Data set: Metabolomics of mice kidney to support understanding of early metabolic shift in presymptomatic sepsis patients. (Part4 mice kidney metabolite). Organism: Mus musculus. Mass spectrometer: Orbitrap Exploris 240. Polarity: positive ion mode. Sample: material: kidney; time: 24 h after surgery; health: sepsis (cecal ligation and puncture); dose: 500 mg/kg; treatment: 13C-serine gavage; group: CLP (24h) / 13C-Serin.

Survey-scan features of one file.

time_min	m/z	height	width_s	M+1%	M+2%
6.69	534.309	6.6e5	3	-	-
6.69	647.352	6.0e5	3	-	-
6.69	813.681	5.9e5	3	-	-
6.69	409.760	4.0e5	3	-	-
6.69	633.367	3.9e5	5	-	-
6.70	239.137	1.8e6	3	-	-
6.70	583.312	1.7e6	3	-	-
6.70	375.130	1.6e6	3	-	-
6.70	366.202	1.2e6	3	-	-
6.70	480.251	8.4e5	3	-	-
6.70	717.360	7.5e5	3	-	-
6.70	805.460	7.4e5	3	-	-
6.70	609.656	7.4e5	3	-	-
6.70	409.208	7.1e5	3	-	-
6.70	360.213	6.9e5	3	-	-
6.70	431.190	6.9e5	3	-	-
6.70	716.361	6.8e5	3	74	-
6.70	474.953	6.1e5	3	-	-
6.70	537.308	5.7e5	3	-	-
6.70	201.123	5.0e5	3	-	-
6.70	400.186	3.9e5	4	-	-
6.72	243.170	2.6e6	5	13	-
6.72	447.282	2.3e6	3	-	-
6.72	393.758	1.9e6	3	43	-
6.72	674.051	1.6e6	3	160	-
6.72	391.201	1.5e6	3	-	-
6.72	354.200	1.4e6	3	-	-
6.72	336.138	1.4e6	3	-	-
6.72	469.263	1.3e6	3	-	-
6.72	550.287	1.0e6	3	-	-
6.72	413.183	8.4e5	3	-	-
6.72	554.811	8.2e5	4	70	-
6.72	701.375	8.0e5	3	58	-
6.72	781.082	8.0e5	3	135	-
6.72	506.041	7.6e5	3	-	-
6.72	786.508	7.6e5	3	-	-
6.72	360.195	5.9e5	3	-	-
6.72	505.790	5.6e5	3	-	-
6.72	749.161	5.3e5	3	-	-
6.72	412.210	5.3e5	3	-	-
6.72	729.408	5.1e5	3	-	-
6.72	627.346	3.8e5	7	-	-
6.72	753.432	3.8e5	3	-	-
6.73	416.732	1.7e6	3	59	-
6.73	520.332	1.7e6	3	-	-
6.73	297.142	1.4e6	3	-	-
6.73	586.314	1.1e6	3	-	-
6.73	541.297	1.0e6	4	61	-
6.73	445.758	9.4e5	4	52	-
6.73	586.063	9.2e5	3	67	-
6.73	559.344	8.5e5	3	-	-
6.73	799.425	6.9e5	7	125	-
6.73	833.463	6.8e5	3	-	-
6.73	800.175	6.7e5	3	-	-
6.73	565.812	6.5e5	2	-	-
6.73	723.604	6.2e5	3	-	-
6.73	501.304	5.9e5	3	-	-
6.73	832.460	5.1e5	3	80	-
6.73	515.319	5.0e5	3	-	-
6.73	73.065	4.9e5	3	-	-
6.73	749.411	4.6e5	4	-	-
6.73	599.347	4.0e5	3	-	-
6.74	558.260	1.5e6	3	57	-
6.74	582.786	1.3e6	3	70	-
6.74	269.147	1.1e6	4	-	-
6.74	548.305	1.0e6	3	55	-
6.74	357.215	8.2e5	3	-	-
6.74	378.203	7.9e5	3	-	-
6.74	723.406	7.7e5	4	-	-
6.74	713.424	7.6e5	3	44	-
6.74	591.810	7.5e5	3	58	-
6.74	378.232	6.7e5	3	-	-
6.74	774.127	5.1e5	3	125	-
6.74	335.195	4.9e5	5	-	-
6.74	590.333	4.5e5	4	-	-
6.74	394.197	4.4e5	4	-	-
6.75	261.145	2.5e6	3	-	-
6.75	309.181	2.4e6	4	16	-
6.75	520.351	2.3e6	3	-	-
6.75	547.268	1.8e6	3	54	-
6.75	731.441	1.5e6	3	126	-
6.75	429.760	1.3e6	3	70	-
6.75	730.399	1.1e6	2	67	-
6.75	549.083	1.0e6	3	-	-
6.75	679.757	7.8e5	3	125	-
6.75	591.848	7.7e5	3	-	-
6.75	548.832	6.6e5	3	83	-
6.75	781.673	5.2e5	3	-	-
6.75	699.383	4.9e5	3	-	-
6.75	649.381	4.5e5	3	82	-
6.75	104.053	4.1e5	4	-	-
6.76	403.251	2.6e6	3	39	-
6.76	380.218	2.2e6	3	22	-
6.76	180.102	2.0e6	3	-	-
6.76	273.121	1.6e6	3	-	-
6.76	490.246	1.3e6	3	53	-
6.76	436.254	1.2e6	3	-	-
6.76	402.200	1.1e6	3	-	-
6.76	621.720	9.1e5	3	87	-
6.76	643.307	8.5e5	3	-	-
6.76	514.793	8.1e5	3	52	-
6.76	399.260	7.6e5	3	-	-
6.76	285.124	6.6e5	3	-	-
6.76	302.149	6.0e5	2	-	-
6.76	416.230	5.4e5	3	-	-
6.76	779.425	4.6e5	3	-	-
6.76	472.259	4.0e5	3	-	-
6.76	622.329	3.9e5	3	-	-
6.77	485.309	2.5e6	3	62	-
6.77	566.352	1.7e6	3	64	-
6.77	600.315	1.6e6	3	-	-
6.77	557.333	1.3e6	3	-	-
6.77	190.086	1.1e6	10	-	-
6.77	689.089	9.8e5	3	-	-
6.77	680.324	8.9e5	3	66	-
6.77	578.852	6.9e5	3	85	-
6.77	634.354	6.6e5	4	-	-
6.77	554.306	5.4e5	3	-	-
6.77	689.424	5.2e5	2	-	-
6.77	658.010	4.9e5	3	-	-
6.77	166.086	4.5e5	4	-	-
6.77	463.256	4.0e5	3	-	-
6.77	517.068	3.8e5	3	-	-
6.78	301.152	2.7e6	3	-	-
6.78	538.249	2.3e6	3	31	-
6.78	516.267	2.3e6	3	25	-
6.78	606.315	2.0e6	3	68	-
6.78	564.360	1.7e6	3	-	-
6.78	799.759	7.8e5	3	103	-
6.78	384.190	6.9e5	3	-	-
6.78	671.068	4.8e5	3	-	-
6.78	614.354	4.5e5	3	-	-
6.78	626.390	4.4e5	5	-	-
6.79	812.950	3.0e6	3	70	-
6.79	650.562	2.2e6	3	-	-
6.79	650.762	2.1e6	3	-	-
6.79	812.700	1.9e6	3	159	-
6.79	650.963	1.8e6	3	-	-
6.79	437.240	1.6e6	3	-	-
6.79	650.361	1.5e6	3	-	-
6.79	491.287	1.0e6	3	-	-
6.79	615.383	9.9e5	3	-	-
6.79	651.163	9.6e5	3	-	-
6.79	702.750	8.8e5	3	74	-
6.79	373.208	8.5e5	3	-	-
6.79	626.285	8.4e5	3	51	-
6.79	798.946	7.8e5	3	-	-
6.79	421.245	7.6e5	5	-	-
6.79	798.695	6.3e5	3	77	-
6.79	459.222	6.3e5	3	-	-
6.79	492.291	5.9e5	3	-	-
6.79	746.394	5.9e5	2	-	-
6.79	558.658	5.6e5	3	128	-
6.79	661.698	5.6e5	3	131	-
6.79	591.335	4.6e5	3	84	-
6.79	783.950	4.5e5	3	-	-
6.79	695.165	4.3e5	3	-	-
6.79	360.249	4.1e5	6	-	-
6.79	472.350	3.9e5	4	-	-
6.80	527.754	1.5e6	3	65	-
6.80	764.410	1.0e6	3	78	-
6.80	683.928	9.4e5	3	94	-
6.80	694.914	7.4e5	3	-	-
6.80	603.333	7.0e5	3	-	-
6.80	801.661	5.9e5	3	-	-
6.80	801.407	5.2e5	4	-	-
6.80	456.287	4.9e5	3	-	-
6.80	346.234	4.5e5	3	-	-
6.80	613.375	4.4e5	3	-	-
6.80	193.143	4.1e5	8	-	-
6.80	737.388	3.8e5	4	-	-
6.81	542.786	2.4e6	3	59	-
6.81	316.212	1.9e6	3	-	-
6.81	544.790	1.8e6	3	63	-
6.81	213.160	1.7e6	3	-	-
6.81	449.790	1.3e6	3	59	-
6.81	199.144	1.2e6	3	-	-
6.81	485.254	1.1e6	3	-	-
6.81	394.234	1.1e6	3	-	-
6.81	387.297	8.7e5	3	-	-
6.81	306.145	8.1e5	3	-	-
6.81	571.345	7.5e5	3	-	-
6.81	299.140	4.9e5	4	-	-
6.81	203.139	4.8e5	7	-	-
6.81	164.074	3.8e5	3	-	-
6.83	750.875	1.3e6	3	57	-
6.83	340.163	1.3e6	3	-	-
6.83	415.303	9.5e5	5	-	-
6.83	486.329	9.4e5	3	-	-
6.83	574.418	9.1e5	2	-	-
6.83	679.877	8.2e5	3	60	-
6.83	501.304	7.3e5	3	-	-
6.83	709.850	6.7e5	3	77	-
6.83	493.303	5.4e5	3	-	-
6.83	783.760	5.2e5	3	126	-
6.83	712.717	5.2e5	3	138	-
6.84	608.383	9.9e5	3	-	-
6.84	249.127	9.3e5	3	-	-
6.84	741.445	7.6e5	3	84	-
6.84	697.199	6.7e5	3	-	-
6.84	559.984	6.3e5	3	104	-
6.84	423.731	5.8e5	3	-	-
6.84	843.098	4.6e5	3	-	-
6.84	695.888	4.2e5	3	-	-
6.85	557.334	2.9e6	3	33	-
6.85	170.118	2.7e6	3	-	-
6.85	755.898	2.4e6	3	42	-
6.85	696.796	1.9e6	3	-	-
6.85	696.596	1.9e6	3	-	-
6.85	316.223	1.7e6	3	-	-
6.85	417.271	1.7e6	4	23	-
6.85	772.382	1.6e6	3	79	-
6.85	696.396	1.6e6	3	-	-
6.85	433.247	1.5e6	3	25	-
6.85	644.687	1.4e6	3	98	-
6.85	870.494	1.4e6	3	-	-
6.85	210.110	1.3e6	3	-	-
6.85	696.997	1.3e6	3	-	-
6.85	465.214	1.2e6	3	-	-
6.85	594.356	1.2e6	3	53	-
6.85	580.832	1.0e6	3	-	-
6.85	338.205	1.0e6	3	-	-
6.85	439.253	1.0e6	4	-	-
6.85	870.745	9.8e5	3	-	-
6.85	653.968	9.6e5	4	-	-
6.85	580.664	9.0e5	3	79	-
6.85	515.258	8.7e5	3	110	-
6.85	478.235	8.1e5	3	-	-
6.85	545.331	7.7e5	5	-	-
6.85	425.237	7.3e5	9	-	-
6.85	498.832	6.7e5	3	-	-
6.85	905.512	5.8e5	3	-	-
6.85	188.128	5.4e5	3	-	-
6.85	595.325	4.9e5	3	-	-
6.85	605.120	4.7e5	3	-	-
6.85	455.229	4.2e5	4	-	-
6.85	719.398	4.1e5	5	-	-
6.85	545.142	3.9e5	3	-	-
6.86	816.705	2.8e6	3	-	-
6.86	290.150	2.6e6	3	-	-
6.86	648.364	2.2e6	3	74	-
6.86	653.565	2.0e6	3	-	-
6.86	430.266	1.9e6	3	-	-
6.86	409.243	1.8e6	3	-	-
6.86	653.767	1.6e6	4	-	-
6.86	832.713	1.3e6	3	50	-
6.86	452.248	1.3e6	3	-	-
6.86	302.208	1.2e6	3	-	-
6.86	653.163	1.1e6	3	49	-
6.86	530.819	9.7e5	3	-	-
6.86	871.206	7.6e5	3	-	-
6.86	530.568	7.5e5	3	-	-
6.86	476.254	7.5e5	3	-	-
6.86	500.747	7.0e5	3	-	-
6.86	832.462	6.5e5	3	163	-
6.86	579.316	5.2e5	3	-	-
6.86	709.623	4.2e5	3	-	-
6.86	317.126	4.1e5	3	-	-
6.87	816.454	2.6e6	3	76	-
6.87	580.277	1.9e6	3	35	-
6.87	342.239	1.5e6	3	-	-
6.87	816.203	1.5e6	3	73	-
6.87	653.365	1.5e6	3	31	-
6.87	699.582	1.3e6	3	-	-
6.87	406.755	1.1e6	4	-	-
6.87	514.335	9.1e5	3	-	-
6.87	836.467	8.3e5	3	-	-
6.87	734.408	7.1e5	3	-	-
6.87	155.107	7.1e5	5	-	-
6.87	487.259	6.5e5	2	-	-
6.87	226.141	6.3e5	4	-	-
6.87	602.259	6.2e5	3	-	-
6.87	588.333	5.7e5	4	-	-
6.87	700.183	5.6e5	2	-	-
6.87	500.356	5.1e5	4	-	-
6.87	812.416	4.4e5	5	-	-
6.88	86.096	2.8e6	6	-	-
6.88	132.102	2.6e6	5	-	-
6.88	523.349	2.4e6	5	32	-
6.88	372.190	2.3e6	5	21	-
6.88	874.225	1.8e6	3	59	-
6.88	874.475	1.8e6	3	-	-
6.88	172.133	1.5e6	5	-	-
6.88	594.387	1.2e6	4	32	-
6.88	806.927	1.1e6	3	57	-
6.88	807.178	1.1e6	5	-	-
6.88	699.782	9.9e5	3	-	-
6.88	711.356	9.7e5	3	-	-
6.88	501.787	9.3e5	3	-	-
6.88	320.161	9.0e5	3	-	-
6.88	699.983	8.7e5	3	-	-
6.88	873.974	8.6e5	3	-	-
6.88	836.217	8.5e5	3	-	-
6.88	652.413	8.0e5	3	-	-
6.88	494.295	7.7e5	3	-	-
6.88	699.380	7.7e5	3	-	-
6.88	261.160	6.8e5	5	-	-
6.88	645.744	6.5e5	3	-	-
6.88	781.325	6.1e5	3	-	-
6.88	773.657	5.5e5	3	-	-
6.88	892.968	5.5e5	3	65	-
6.88	859.970	4.6e5	3	-	-
6.88	646.145	4.4e5	5	-	-
6.88	458.298	4.3e5	7	-	-
6.89	575.354	2.0e6	3	59	-
6.89	757.884	1.4e6	3	-	-
6.89	586.251	1.2e6	3	-	-
6.89	413.276	1.1e6	5	-	-
6.89	774.159	1.1e6	3	-	-
6.89	773.909	1.1e6	3	-	-
6.89	445.265	9.4e5	3	-	-
6.89	847.692	7.5e5	4	-	-
6.89	856.955	6.0e5	3	-	-
6.89	806.677	5.7e5	5	74	-
6.89	721.388	4.9e5	4	-	-
6.89	781.435	4.7e5	4	-	-
6.89	619.325	4.3e5	5	-	-
6.90	389.219	2.2e6	3	-	-
6.90	373.245	1.6e6	5	-	-
6.90	675.836	1.3e6	3	72	-
6.90	267.132	1.2e6	3	-	-
6.90	352.166	1.2e6	3	-	-
6.90	761.089	1.2e6	3	137	-
6.90	359.229	1.1e6	4	-	-
6.90	596.797	1.1e6	3	-	-
6.90	411.201	1.0e6	3	-	-
6.90	571.320	1.0e6	3	35	-
6.90	200.128	1.0e6	3	-	-
6.90	395.226	8.3e5	4	-	-
6.90	571.068	8.0e5	3	94	-
6.90	686.884	6.8e5	3	84	-
6.90	709.050	6.3e5	3	-	-
6.90	847.444	4.5e5	5	122	-
6.91	456.282	1.7e6	3	23	-
6.91	631.003	1.4e6	3	85	-
6.91	492.316	1.4e6	3	-	-
6.91	331.163	1.3e6	3	-	-
6.91	472.788	1.0e6	3	-	-
6.91	581.325	1.0e6	4	78	-
6.91	679.181	8.5e5	3	-	-
6.91	678.983	7.9e5	3	-	-
6.91	332.218	7.8e5	4	-	-
6.91	564.281	7.3e5	3	-	-
6.91	679.383	6.4e5	3	-	-
6.91	848.727	5.2e5	3	-	-
6.91	472.256	5.1e5	5	-	-
6.91	753.909	5.1e5	8	-	-
6.91	678.783	4.0e5	3	-	-
6.92	530.356	1.7e6	3	-	-
6.92	636.312	1.6e6	2	-	-
6.92	784.752	1.2e6	3	128	-
6.92	511.347	1.1e6	3	-	-
6.92	553.361	1.1e6	3	-	-
6.92	452.761	1.1e6	3	-	-
6.92	72.081	1.0e6	3	-	-
6.92	540.843	7.6e5	3	-	-
6.92	283.142	6.4e5	5	-	-
6.92	783.970	5.8e5	3	-	-
6.92	185.165	4.6e5	7	-	-
6.92	518.300	4.6e5	3	-	-
6.92	753.657	4.4e5	4	-	-
6.92	722.923	4.0e5	3	-	-
6.94	628.367	2.0e6	3	-	-
6.94	650.349	1.7e6	3	32	-
6.94	696.433	1.4e6	3	59	-
6.94	407.229	7.9e5	5	-	-
6.94	439.253	7.5e5	3	-	-
6.94	431.250	7.3e5	3	-	-
6.94	656.354	6.9e5	3	-	-
6.94	717.400	6.3e5	3	-	-
6.94	906.475	5.6e5	4	-	-
6.94	731.725	5.5e5	3	166	-
6.94	725.414	5.4e5	3	-	-
6.94	717.150	5.1e5	3	-	-
6.94	374.229	4.0e5	6	-	-
6.95	343.165	2.8e6	3	-	-
6.95	733.086	2.8e6	3	142	-
6.95	435.260	2.5e6	3	28	-
6.95	572.330	2.4e6	3	61	-
6.95	537.293	1.4e6	4	72	-
6.95	702.586	1.0e6	3	-	-
6.95	702.387	1.0e6	3	-	-
6.95	276.181	9.4e5	3	-	-
6.95	340.163	9.2e5	3	-	-
6.95	684.889	9.0e5	5	-	-
6.95	684.639	6.9e5	3	108	-
6.95	702.187	6.7e5	3	-	-
6.95	764.398	6.4e5	3	65	-
6.95	578.328	6.0e5	3	-	-
6.95	583.321	5.9e5	3	-	-
6.95	360.213	5.7e5	4	-	-
6.95	498.804	4.3e5	5	82	-
6.95	463.706	4.2e5	3	-	-
6.95	348.194	4.2e5	3	-	-
6.96	829.897	2.8e6	3	91	-
6.96	759.401	2.8e6	3	115	-
6.96	662.857	2.0e6	3	94	-
6.96	766.926	1.1e6	3	51	-
6.96	877.730	1.1e6	3	67	-
6.96	613.742	9.2e5	3	-	-
